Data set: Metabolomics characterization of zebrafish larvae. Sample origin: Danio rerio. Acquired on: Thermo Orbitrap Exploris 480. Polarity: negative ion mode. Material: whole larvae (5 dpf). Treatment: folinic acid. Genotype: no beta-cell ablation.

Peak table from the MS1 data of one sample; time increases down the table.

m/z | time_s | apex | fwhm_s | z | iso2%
224.803 | 133 | 9.0e4 | 9 | - | -
406.227 | 133 | 8.8e4 | 14 | - | -
322.239 | 133 | 7.7e4 | 7 | - | -
147.019 | 133 | 7.0e4 | 6 | - | -
180.034 | 133 | 6.6e4 | 4 | - | -
361.163 | 133 | 6.2e4 | 5 | - | -
215.129 | 133 | 6.1e4 | 16 | - | -
484.237 | 133 | 5.7e4 | 14 | - | -
260.060 | 134 | 4.7e5 | 5 | - | -
215.165 | 134 | 4.3e5 | 5 | - | -
95.025 | 134 | 3.0e5 | 32 | - | -
305.249 | 134 | 2.6e5 | 9 | - | -
351.220 | 134 | 2.5e5 | 8 | - | -
264.091 | 134 | 2.4e5 | 5 | - | -
370.133 | 134 | 2.2e5 | 4 | - | -
321.063 | 134 | 1.8e5 | 5 | - | -
309.207 | 134 | 1.6e5 | 4 | - | -
346.133 | 134 | 1.5e5 | 13 | - | -
365.270 | 134 | 1.4e5 | 5 | - | -
244.138 | 134 | 1.4e5 | 6 | - | -
314.184 | 134 | 1.4e5 | 5 | - | -
253.181 | 134 | 1.1e5 | 9 | - | -
209.097 | 134 | 1.0e5 | 8 | - | -
241.022 | 134 | 1.0e5 | 7 | - | -
154.471 | 134 | 9.8e4 | 5 | - | -
247.170 | 134 | 9.8e4 | 13 | - | -
438.196 | 134 | 8.8e4 | 10 | - | -
150.042 | 134 | 8.1e4 | 34 | - | -
185.022 | 134 | 7.8e4 | 6 | - | -
246.008 | 134 | 7.2e4 | 5 | - | -
153.982 | 134 | 6.6e4 | 20 | - | -
226.178 | 134 | 5.9e4 | 6 | - | -
394.226 | 134 | 5.9e4 | 16 | - | -
197.155 | 134 | 5.3e4 | 8 | - | -
793.502 | 135 | 1.3e5 | 6 | 1 | -
285.126 | 135 | 1.2e5 | 6 | - | -
767.487 | 135 | 1.1e5 | 10 | 1 | -
276.161 | 135 | 9.9e4 | 7 | - | -
355.264 | 135 | 8.3e4 | 9 | - | -
144.923 | 135 | 7.6e4 | 14 | - | -
